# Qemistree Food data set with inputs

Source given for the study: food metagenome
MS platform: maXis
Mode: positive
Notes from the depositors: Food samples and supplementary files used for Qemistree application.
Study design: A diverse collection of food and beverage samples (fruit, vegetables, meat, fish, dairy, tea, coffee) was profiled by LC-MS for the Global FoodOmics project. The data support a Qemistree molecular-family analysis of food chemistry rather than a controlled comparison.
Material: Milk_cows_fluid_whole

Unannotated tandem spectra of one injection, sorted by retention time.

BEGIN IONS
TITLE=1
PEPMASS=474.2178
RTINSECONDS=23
132.1016 100
86.0966 45
132.0774 15
133.1054 13
163.0607 7
145.0492 5
87.1000 3
END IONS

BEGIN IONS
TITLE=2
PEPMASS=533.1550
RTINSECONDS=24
362.0974 100
353.0926 44
272.0660 31
191.0398 23
263.0595 20
200.0439 19
281.0688 17
344.0872 10
321.0488 9
363.0971 8
279.0441 7
182.0335 6
381.0708 5
332.0861 5
195.0866 4
282.0720 4
354.0978 4
261.0266 3
END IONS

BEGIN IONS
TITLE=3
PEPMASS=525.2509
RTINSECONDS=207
404.1870 100
283.1230 71
122.0706 32
405.1923 31
265.1130 24
123.0784 14
284.1259 9
154.0428 8
406.1887 6
386.1800 6
283.0578 4
END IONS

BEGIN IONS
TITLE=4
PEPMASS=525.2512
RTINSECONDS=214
404.1873 100
283.1222 65
122.0704 28
405.1887 27
265.1122 24
123.0787 8
154.0435 7
284.1268 7
124.0838 7
406.1788 5
386.1773 5
285.1243 4
END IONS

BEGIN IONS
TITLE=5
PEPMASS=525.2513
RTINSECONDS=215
404.1870 100
283.1219 72
405.1889 29
123.0781 17
122.0695 16
265.1125 14
284.1215 11
154.0434 9
124.0866 8
406.1732 5
238.0981 5
243.1382 5
386.1741 4
END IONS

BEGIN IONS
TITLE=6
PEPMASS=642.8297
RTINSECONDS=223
302.1357 100
155.0805 15
303.1382 15
244.1335 7
205.0902 7
399.2383 7
70.0668 5
622.0287 5
END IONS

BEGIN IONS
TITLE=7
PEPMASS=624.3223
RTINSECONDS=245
622.0286 100
540.0057 10
477.9891 4
558.0176 3
END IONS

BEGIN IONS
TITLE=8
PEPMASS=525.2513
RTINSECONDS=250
404.1853 100
283.1224 74
405.1892 27
123.0793 25
122.0708 24
265.1120 15
124.0857 11
284.1274 11
154.0432 8
406.1768 5
283.0777 5
144.0516 5
253.1120 5
285.1201 4
167.0938 4
END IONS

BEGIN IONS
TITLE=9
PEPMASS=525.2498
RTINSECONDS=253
404.1876 100
283.1208 55
405.1876 25
122.0708 22
265.1120 15
523.3120 13
123.0782 11
284.1293 8
154.0450 6
386.1690 5
110.0733 4
266.1150 4
124.0821 4
238.1040 4
221.1408 4
167.0942 3
END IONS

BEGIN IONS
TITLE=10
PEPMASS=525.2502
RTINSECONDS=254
404.1865 100
283.1225 48
405.1872 23
265.1103 14
122.0693 13
123.0773 12
154.0434 10
523.3120 9
406.1842 6
284.1253 6
243.1321 5
386.1697 4
149.0154 4
124.0878 3
END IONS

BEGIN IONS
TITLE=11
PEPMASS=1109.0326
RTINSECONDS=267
415.2339 100
1109.0345 62
212.1034 37
950.9611 32
951.4614 32
211.1448 25
416.2383 23
951.9639 18
183.1499 16
422.2421 12
527.2480 12
737.3804 10
316.1520 10
952.4635 10
845.4147 9
546.2743 8
413.2011 8
845.9092 7
184.1071 7
1006.9872 6
318.1809 6
1007.4960 6
309.1542 5
1006.4894 5
213.1066 5
205.0970 5
846.4165 5
848.9144 5
END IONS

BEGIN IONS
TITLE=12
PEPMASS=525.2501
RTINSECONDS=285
404.1863 100
283.1237 55
405.1889 26
265.1129 20
122.0684 15
154.0426 11
284.1232 10
123.0783 10
238.0997 7
124.0858 6
406.1776 6
266.1201 5
404.1038 5
END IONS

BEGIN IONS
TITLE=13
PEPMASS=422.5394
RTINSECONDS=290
149.0110 100
131.0019 86
167.0211 49
376.5142 33
327.4930 31
308.4886 25
END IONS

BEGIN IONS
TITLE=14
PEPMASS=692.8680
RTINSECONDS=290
295.1438 100
267.1484 90
120.0807 80
676.3665 36
227.1023 28
296.1486 27
326.1710 25
394.2105 25
460.7490 19
677.3718 19
268.1553 17
351.2032 14
245.1290 14
217.1343 13
570.2899 9
450.2715 9
395.2189 9
473.2381 9
465.2489 7
204.1330 7
471.2176 6
199.1117 6
147.1153 6
318.1806 6
496.2697 5
472.2339 5
247.1410 5
466.2506 5
END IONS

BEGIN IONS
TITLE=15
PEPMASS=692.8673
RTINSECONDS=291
267.1495 100
295.1437 95
120.0809 94
326.1685 37
394.2144 31
676.3646 28
217.1348 23
227.1015 19
296.1430 19
245.1288 16
351.1983 15
268.1543 14
677.3690 13
450.2725 12
121.0848 9
471.2258 9
460.7403 9
219.1479 9
496.2645 8
204.1373 8
395.2144 8
461.2491 8
247.1437 7
437.2532 7
570.2976 7
147.1090 6
199.1109 6
465.2443 5
END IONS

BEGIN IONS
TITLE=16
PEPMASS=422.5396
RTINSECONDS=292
149.0125 100
131.0022 86
167.0217 80
365.1070 27
END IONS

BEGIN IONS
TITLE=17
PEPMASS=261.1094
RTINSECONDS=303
149.0116 100
131.0004 69
167.0233 48
184.9898 13
261.1100 12
123.0778 10
82.9810 8
144.0476 7
122.0727 7
112.9891 7
203.0011 5
END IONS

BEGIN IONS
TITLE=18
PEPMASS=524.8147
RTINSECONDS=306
404.1864 100
283.1224 72
265.1143 27
122.0715 20
405.1908 16
284.1189 15
123.0795 12
154.0457 12
124.0877 8
211.1795 8
283.0859 7
98.0996 7
255.1172 6
END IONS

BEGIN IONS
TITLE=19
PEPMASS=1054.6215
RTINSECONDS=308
1054.6217 100
647.3396 77
421.1737 49
292.1291 45
227.1752 44
441.3090 40
518.2984 29
136.0750 26
648.3418 25
258.1089 24
390.2422 24
199.1812 23
534.2568 22
956.5456 16
939.5444 15
843.4604 13
181.0969 13
231.1705 12
407.2655 12
619.3451 11
939.0426 11
730.9581 11
422.1739 10
519.3009 10
731.4554 10
405.2152 10
211.1447 10
996.0830 9
END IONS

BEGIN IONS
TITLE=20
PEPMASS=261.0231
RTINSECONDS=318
149.0119 100
131.0003 85
167.0235 52
122.0730 13
112.9923 8
166.9775 8
203.0030 7
184.9861 7
171.0133 6
185.0258 6
135.0011 5
123.0776 5
END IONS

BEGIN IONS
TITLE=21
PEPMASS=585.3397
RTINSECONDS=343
216.1230 100
585.3380 28
371.2183 27
123.1161 20
217.1269 10
159.0646 9
298.2005 8
202.1071 8
242.1405 7
324.2249 7
372.2173 6
176.0891 4
115.0371 4
END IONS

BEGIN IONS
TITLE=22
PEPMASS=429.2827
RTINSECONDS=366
429.2824 100
133.0616 12
387.2337 6
388.2442 4
END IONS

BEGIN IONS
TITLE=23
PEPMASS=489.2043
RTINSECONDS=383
246.9784 100
415.1662 45
397.1571 40
228.9689 27
149.0122 24
131.0008 19
167.0220 15
264.9881 11
416.1708 9
398.1593 9
431.2159 6
341.1255 5
399.1586 5
247.9844 5
248.9750 5
311.1273 4
190.9518 4
417.1766 4
433.1757 3
400.9089 3
END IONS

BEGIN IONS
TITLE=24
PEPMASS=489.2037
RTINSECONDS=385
246.9797 100
397.1573 51
415.1679 48
228.9684 37
431.2149 33
264.9906 21
167.0218 21
149.0113 20
416.1698 16
433.1808 10
285.2443 9
432.2246 9
398.1536 9
146.9790 8
130.9996 8
104.1101 7
341.1332 7
142.9378 6
311.1231 6
417.1741 5
172.9421 5
247.9810 4
434.1825 4
359.1439 4
105.1103 4
END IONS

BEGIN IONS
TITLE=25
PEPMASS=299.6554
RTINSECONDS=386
284.2943 100
88.0753 50
106.0871 31
184.0788 28
258.2799 27
END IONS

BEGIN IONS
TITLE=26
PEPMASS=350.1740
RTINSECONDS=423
136.0520 100
124.1123 69
138.0492 21
115.0397 14
137.0531 6
END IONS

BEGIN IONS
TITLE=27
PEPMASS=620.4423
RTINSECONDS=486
540.0051 100
620.4418 43
477.9879 37
558.0159 36
475.9938 20
455.9854 17
413.9738 13
415.9716 13
393.9708 13
541.0092 11
351.9610 9
331.9524 7
457.9883 6
289.9422 5
353.9572 4
290.9269 4
329.9585 4
333.9517 4
395.9669 4
416.9661 4
269.9349 3
373.9619 3
559.0146 3
END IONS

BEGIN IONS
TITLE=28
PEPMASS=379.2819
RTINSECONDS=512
184.0735 100
236.2365 61
125.0002 19
237.2410 15
185.0760 6
86.0951 4
END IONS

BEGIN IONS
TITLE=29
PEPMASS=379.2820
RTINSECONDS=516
184.0730 100
236.2376 65
379.2842 15
237.2441 13
124.9991 10
86.0959 7
340.3595 6
185.0802 4
END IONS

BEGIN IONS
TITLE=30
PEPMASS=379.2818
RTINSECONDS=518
184.0722 100
236.2360 79
125.0002 30
237.2399 12
86.0978 7
185.0769 4
184.0339 4
END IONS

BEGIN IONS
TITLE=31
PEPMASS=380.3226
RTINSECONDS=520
184.0733 100
236.2368 65
124.9982 15
237.2403 14
185.0742 7
86.0962 5
186.0791 5
264.2735 4
END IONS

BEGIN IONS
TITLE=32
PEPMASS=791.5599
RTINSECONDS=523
605.5511 100
606.5550 35
184.0730 32
603.5392 11
607.5592 8
352.2856 6
185.0770 5
341.3054 5
265.2513 4
247.2417 4
339.2879 3
95.0868 3
604.5395 3
END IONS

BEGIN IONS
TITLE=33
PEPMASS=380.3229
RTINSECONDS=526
184.0729 100
236.2366 93
124.9977 19
237.2395 16
185.0731 4
340.3615 4
86.0964 4
END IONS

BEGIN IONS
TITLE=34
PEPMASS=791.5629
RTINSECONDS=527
605.5499 100
184.0732 32
606.5553 32
352.2832 8
607.5583 8
603.5319 7
339.2905 6
267.2657 5
185.0722 5
604.5431 5
341.3042 4
265.2506 4
186.0786 3
END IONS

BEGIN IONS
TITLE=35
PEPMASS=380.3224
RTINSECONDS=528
184.0728 100
236.2372 75
124.9987 19
237.2396 14
86.0966 6
340.3547 5
185.0717 4
264.2647 4
82.0640 3
END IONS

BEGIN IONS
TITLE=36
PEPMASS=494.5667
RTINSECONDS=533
494.5670 100
184.0717 6
365.1002 5
END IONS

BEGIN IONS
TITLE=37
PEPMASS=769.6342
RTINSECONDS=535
184.0730 100
769.6310 27
264.2683 4
274.0930 3
END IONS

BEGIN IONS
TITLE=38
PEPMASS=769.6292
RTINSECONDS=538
184.0730 100
395.2770 84
396.2793 24
769.6321 20
274.0920 6
264.2671 4
397.2848 3
END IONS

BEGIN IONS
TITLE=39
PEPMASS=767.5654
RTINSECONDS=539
184.0726 100
395.2776 32
274.0909 15
264.2680 14
465.3943 13
491.4023 8
579.5321 7
467.4108 7
492.4131 6
185.0754 6
167.0321 6
265.2658 6
396.2803 5
468.4122 5
577.5173 5
603.5359 5
618.6243 5
186.0809 5
282.2782 4
625.5114 4
256.0836 4
365.0897 4
164.0093 4
146.9861 4
86.0977 4
292.1000 4
513.3882 3
606.6108 3
END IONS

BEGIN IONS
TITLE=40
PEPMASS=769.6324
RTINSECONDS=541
184.0729 100
769.6318 22
274.0905 5
185.0761 4
264.2675 3
END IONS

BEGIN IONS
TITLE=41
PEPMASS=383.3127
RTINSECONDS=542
383.3135 100
184.0728 33
236.2389 14
237.2432 7
124.9980 4
86.0973 3
185.0740 3
95.0844 1
END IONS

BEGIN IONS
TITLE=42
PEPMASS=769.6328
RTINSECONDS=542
184.0732 100
769.6326 23
274.0923 5
264.2690 4
END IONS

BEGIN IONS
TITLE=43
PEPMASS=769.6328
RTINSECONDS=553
184.0731 100
769.6324 22
274.0906 6
264.2685 3
185.0760 3
END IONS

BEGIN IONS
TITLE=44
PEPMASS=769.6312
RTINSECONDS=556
184.0730 100
769.6307 28
264.2699 4
185.0767 3
274.0902 3
END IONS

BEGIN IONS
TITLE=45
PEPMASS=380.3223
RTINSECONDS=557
184.0730 100
236.2375 61
237.2395 13
124.9989 12
185.0792 8
340.3571 5
86.0965 4
END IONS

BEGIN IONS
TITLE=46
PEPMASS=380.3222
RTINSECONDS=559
184.0730 100
236.2359 60
124.9991 13
237.2378 10
185.0764 5
86.0967 4
340.3616 4
END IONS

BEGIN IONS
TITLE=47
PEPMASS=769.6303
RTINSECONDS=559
184.0730 100
769.6313 30
274.0920 4
264.2687 3
185.0767 3
END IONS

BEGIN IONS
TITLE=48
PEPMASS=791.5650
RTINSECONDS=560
605.5514 100
184.0734 41
606.5529 36
603.5338 16
607.5594 8
185.0752 8
352.2834 6
265.2536 6
604.5414 6
339.2888 5
341.3053 5
END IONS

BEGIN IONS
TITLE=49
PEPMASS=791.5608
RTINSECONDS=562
605.5507 100
184.0727 49
606.5550 41
603.5334 14
607.5545 8
185.0771 8
352.2860 8
339.2880 7
604.5417 6
341.3031 6
265.2528 4
267.2672 4
186.0777 4
END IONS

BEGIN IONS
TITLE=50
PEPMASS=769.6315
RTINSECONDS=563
184.0730 100
769.6342 31
185.0771 5
274.0919 4
END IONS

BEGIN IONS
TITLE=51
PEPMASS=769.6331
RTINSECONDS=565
184.0731 100
769.6317 27
185.0772 3
274.0907 3
END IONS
